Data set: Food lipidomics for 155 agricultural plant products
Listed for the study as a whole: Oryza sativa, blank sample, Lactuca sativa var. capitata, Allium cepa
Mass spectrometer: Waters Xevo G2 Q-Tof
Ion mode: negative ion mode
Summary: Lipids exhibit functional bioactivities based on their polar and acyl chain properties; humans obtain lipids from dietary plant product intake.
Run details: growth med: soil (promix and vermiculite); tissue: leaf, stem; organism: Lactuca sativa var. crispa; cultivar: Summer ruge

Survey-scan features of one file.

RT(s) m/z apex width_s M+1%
259 953.601 4.8e2 6 -
259 739.512 3.0e2 6 -
259 880.520 2.9e2 8 -
259 721.500 2.1e2 8 -
259 899.647 2.0e2 6 -
259 866.602 2.0e2 10 -
259 902.646 1.7e2 7 -
261 1524.084 3.6e2 8 -
261 839.582 2.6e2 8 -
261 142.880 1.7e2 15 -
262 1468.056 2.6e2 8 -
262 776.551 2.6e2 9 -
263 590.487 4.9e2 10 54
263 695.461 4.0e2 12 -
263 838.561 3.1e2 9 -
263 834.621 3.0e2 6 -
263 753.559 1.9e2 8 -
263 617.507 6.1e2 3 -
263 786.611 4.4e2 3 -
263 843.586 3.9e2 3 -
263 794.548 3.8e2 12 57
263 779.561 2.5e2 5 -
263 857.601 2.4e2 5 -
263 1429.996 2.3e2 7 -
264 439.416 6.3e2 2 -
265 739.524 5.8e2 5 -
265 831.585 4.3e2 6 -
265 778.576 3.9e2 4 -
265 554.514 4.8e2 3 -
265 694.466 2.6e2 6 -
266 842.585 5.6e2 6 -
266 931.491 3.1e2 3 -
266 982.522 1.6e2 8 -
266 944.640 2.9e2 5 -
267 944.482 6.2e2 6 42
267 1004.499 5.2e2 9 -
267 1018.542 4.0e2 7 -
267 1045.506 2.8e2 5 -
267 322.719 2.8e2 7 -
267 981.533 2.7e2 7 -
267 933.506 2.4e2 4 -
267 718.534 2.1e2 3 -
268 1019.503 6.7e2 7 -
268 1003.557 6.2e2 4 81
268 1041.576 4.4e2 5 -
268 1075.570 1.7e2 5 -
269 195.812 5.2e2 4 -
269 1095.388 5.1e2 7 -
269 1087.362 4.6e2 4 -
269 972.499 4.3e2 5 -
269 517.385 3.7e2 5 -
269 1047.544 3.6e2 4 -
269 1097.401 2.7e2 6 -
269 1022.520 2.5e2 6 -
270 197.808 6.8e2 5 -
270 717.532 6.2e2 7 -
270 1009.515 3.6e2 8 -
270 807.573 3.2e2 3 -
271 1017.541 5.3e2 4 -
271 434.376 3.2e2 4 -
271 1037.551 2.9e2 4 -
271 199.805 2.9e2 6 -
271 1007.528 1.7e2 6 -
271 900.643 1.6e2 7 -
272 812.534 2.6e2 7 -
273 687.505 2.4e2 7 -
273 714.508 6.9e2 6 -
273 946.683 5.3e2 5 -
273 824.555 4.9e2 3 -
273 840.586 2.8e2 4 -
273 792.549 2.2e2 4 -
273 1029.542 1.7e2 3 -
273 697.481 1.7e2 7 -
274 812.545 5.6e2 6 -
274 844.593 3.7e2 7 -
274 923.650 2.2e2 5 -
274 823.575 1.5e2 6 -
274 109.041 6.9e2 12 -
274 669.450 4.5e2 5 -
274 144.880 2.9e2 4 -
274 843.574 6.4e2 3 -
274 816.559 6.2e2 10 -
274 961.570 5.0e2 2 -
274 683.467 2.0e2 2 -
275 846.629 4.2e2 6 -
275 833.575 4.1e2 4 -
275 899.571 1.7e2 5 -
275 840.599 1.7e2 8 -
276 1015.683 3.8e2 5 -
276 1502.153 2.6e2 4 -
276 930.669 2.4e2 3 -
277 693.446 6.1e2 6 -
277 1528.127 2.9e2 6 -
277 872.646 2.0e2 4 -
277 855.608 1.9e2 7 -
277 322.719 1.5e2 7 -
278 672.472 2.4e2 5 -
278 150.065 2.0e2 5 -
279 882.556 6.2e2 9 42
279 713.516 3.7e2 8 -
279 824.542 3.5e2 5 -
279 1590.168 2.0e2 5 -
279 691.432 1.8e2 4 -
279 822.561 3.8e2 6 55
279 870.609 2.1e2 4 -
280 696.471 2.8e2 2 -
280 571.498 5.8e2 4 -
280 857.615 5.6e2 4 -
280 715.525 5.0e2 7 -
280 898.575 3.7e2 3 29
280 142.878 2.7e2 4 -
280 872.584 1.8e2 3 -
281 848.601 3.5e2 6 -
281 792.527 2.2e2 4 -
281 713.529 2.0e2 5 -
281 694.454 2.2e2 5 -
282 1273.880 6.5e2 4 -
282 991.652 4.3e2 5 41
282 818.589 2.5e2 6 -
282 124.052 2.0e2 3 -
282 485.274 2.1e2 7 -
283 1004.499 6.8e2 6 -
283 967.547 2.6e2 4 -
283 722.521 4.5e2 3 -
283 817.558 1.8e2 7 -
283 1017.539 1.7e2 5 -
283 1025.538 1.6e2 5 -
284 943.488 6.8e2 5 76
284 965.527 5.6e2 7 90
284 197.805 3.8e2 4 -
284 801.535 3.8e2 3 -
284 195.808 3.6e2 2 -
284 975.526 1.9e2 6 -
285 970.502 4.4e2 6 -
285 1002.536 3.8e2 4 -
285 769.419 1.5e2 5 -
285 671.471 6.1e2 3 -
285 806.597 4.3e2 7 -
285 824.542 3.4e2 4 -
285 794.579 3.1e2 4 -
285 882.540 2.0e2 6 -
286 995.520 3.8e2 5 -
286 998.532 1.6e2 5 -
286 142.882 4.8e2 5 -
286 981.526 2.3e2 5 -
286 999.506 2.2e2 7 -
286 1010.580 1.9e2 5 -
287 829.587 3.1e2 7 -
287 123.056 1.8e2 4 -
288 929.652 6.4e2 7 -
288 874.658 4.4e2 7 -
288 997.489 2.2e2 4 -
288 224.898 1.7e2 6 -
289 996.503 5.1e2 7 -
289 938.631 3.0e2 4 -
289 919.637 2.2e2 6 -
289 1512.121 1.9e2 5 -
289 946.679 1.5e2 8 -
290 841.652 4.3e2 5 -
290 136.054 1.6e2 7 -
291 686.557 4.0e2 3 -
291 890.649 2.3e2 7 -
292 928.662 7.0e2 7 -
292 947.609 2.4e2 3 -
292 884.578 2.2e2 2 -
292 844.601 5.9e2 6 -
292 712.567 2.0e2 2 -
292 848.589 1.9e2 3 -
293 662.548 6.3e2 3 -
293 800.549 4.6e2 3 -
293 696.466 3.6e2 9 -
293 685.485 3.0e2 3 -
293 938.610 2.6e2 2 -
293 849.591 2.1e2 6 -
293 651.474 3.4e2 4 -
293 167.880 2.3e2 1 -
293 731.560 2.2e2 4 -
293 137.008 2.1e2 3 -
293 882.607 1.9e2 9 -
293 689.572 5.2e2 2 68
293 822.555 3.1e2 2 -
293 927.618 3.0e2 2 -
293 694.454 4.3e2 2 -
293 197.806 3.8e2 2 -
293 846.604 2.1e2 2 -
293 691.440 1.8e2 8 -
294 824.560 4.2e2 3 -
294 948.606 2.9e2 2 -
294 842.585 2.8e2 2 -
294 792.519 2.2e2 2 -
294 899.652 1.7e2 2 -
294 857.628 5.2e2 2 -
294 679.490 3.8e2 1 -
294 697.484 3.8e2 3 -
294 1018.675 1.8e2 2 -
294 690.576 1.7e2 2 -
294 744.558 5.8e2 3 -
294 820.564 4.6e2 7 -
294 142.886 3.3e2 2 -
294 187.942 3.1e2 3 -
